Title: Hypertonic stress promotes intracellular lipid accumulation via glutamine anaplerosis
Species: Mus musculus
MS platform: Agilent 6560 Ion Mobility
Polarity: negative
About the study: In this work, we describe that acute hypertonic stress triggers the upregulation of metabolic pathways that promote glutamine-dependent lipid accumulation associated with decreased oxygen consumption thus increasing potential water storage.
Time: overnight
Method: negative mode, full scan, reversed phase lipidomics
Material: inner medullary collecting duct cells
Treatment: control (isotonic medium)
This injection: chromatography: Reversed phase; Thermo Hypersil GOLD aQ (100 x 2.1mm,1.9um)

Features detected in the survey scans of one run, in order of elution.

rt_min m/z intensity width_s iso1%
5.14 1007.6875 1.7e4 17 -
5.14 538.3495 8.0e3 12 -
5.15 641.3771 2.1e4 11 31
5.15 974.6282 1.1e4 13 36
5.15 1030.6842 1.1e4 7 46
5.17 512.3621 1.9e4 10 -
5.17 1100.7735 9.8e3 8 -
5.17 1623.1253 9.6e3 8 80
5.19 583.3337 1.0e4 12 -
5.19 571.3763 8.4e3 12 -
5.20 634.3343 1.2e4 14 42
5.20 402.3008 8.0e3 10 -
5.23 423.3839 2.1e4 13 26
5.23 321.2114 8.7e3 9 -
5.23 417.2417 7.9e3 12 -
5.27 1013.7278 1.6e4 9 54
5.27 242.9908 8.3e3 26 -
5.30 999.6400 1.8e4 17 57
5.30 664.4181 1.5e4 11 47
5.32 553.3247 1.0e4 11 -
5.33 964.6378 2.0e4 8 52
5.33 271.2275 1.5e4 10 -
5.33 546.2814 1.5e4 11 -
5.33 419.0122 8.2e3 79 -
5.33 971.6814 7.7e3 6 -
5.35 957.5953 2.0e4 8 56
5.35 135.0310 8.2e3 15 -
5.35 299.0016 7.8e3 36 -
5.37 369.3005 8.2e3 16 -
5.37 286.9952 7.8e3 6 -
5.38 331.0033 8.6e3 74 -
5.40 487.3095 1.3e4 7 -
5.40 532.3435 9.6e3 14 42
5.40 433.0165 8.3e3 10 -
5.42 242.9877 8.0e3 13 -
5.43 479.0164 7.8e3 12 -
5.45 713.3517 7.7e3 10 -
5.47 287.0007 8.2e3 8 -
5.50 959.6452 8.0e3 10 53
5.52 516.3109 1.4e4 13 39
5.53 594.3417 1.4e4 8 36
5.55 543.3407 1.0e4 11 -
5.57 297.2432 1.4e4 20 -
5.57 555.3475 9.1e3 11 -
5.62 917.6348 2.1e4 8 54
5.63 491.3232 1.2e4 12 -
5.63 694.4289 1.1e4 14 44
5.63 490.3296 9.3e3 11 -
5.65 443.3009 2.2e4 12 31
5.65 873.5728 8.6e3 7 -
5.68 600.3853 1.9e4 10 39
5.68 875.5877 9.6e3 8 -
5.70 483.0187 7.9e3 42 -
5.72 506.2857 9.6e3 7 53
5.72 943.6493 8.3e3 9 -
5.73 945.6655 1.2e4 9 44
5.77 466.2941 2.1e4 9 29
5.77 580.3611 1.4e4 14 -
5.77 435.2875 1.1e4 13 -
5.77 401.0094 9.9e3 76 -
5.80 505.3117 2.2e4 25 -
5.80 512.3320 1.2e4 10 -
5.82 517.3362 8.5e3 14 -
5.85 520.3852 1.1e4 8 -
5.86 264.9910 9.3e3 92 -
5.86 625.3364 7.9e3 23 -
5.88 227.2011 1.2e4 9 -
5.88 286.9985 9.7e3 34 -
5.88 317.0036 8.2e3 116 -
5.90 623.4150 1.2e4 12 46
5.90 427.0187 7.9e3 18 -
5.91 443.0161 8.6e3 85 -
5.91 619.0305 8.5e3 83 -
5.91 475.0197 8.4e3 139 -
5.91 229.1959 8.3e3 6 -
5.91 395.2204 7.9e3 8 -
5.91 274.9977 7.7e3 20 -
5.93 283.0041 8.6e3 31 -
5.93 365.0121 8.2e3 153 -
5.95 492.3101 8.1e3 11 -
5.96 618.3770 1.5e4 12 -
5.96 299.0038 8.4e3 26 -
5.96 387.0126 7.9e3 56 -
5.96 429.0151 7.8e3 52 -
5.96 411.0135 7.8e3 27 -
5.98 445.0153 7.6e3 100 -
6.00 319.0025 1.0e4 69 -
6.00 385.0110 9.3e3 80 -
6.00 381.0097 9.2e3 50 -
6.01 231.0039 7.8e3 101 -
6.03 369.0052 9.6e3 27 -
6.03 379.0086 8.2e3 103 -
6.03 463.0167 7.9e3 75 -
6.05 537.3193 1.3e4 15 -
6.05 242.9925 9.0e3 7 -
6.05 589.0267 7.7e3 10 -
6.06 994.9363 1.2e4 19 -
6.06 375.0065 7.7e3 47 -
6.08 280.9997 9.7e3 92 -
6.08 352.1945 9.6e3 6 -
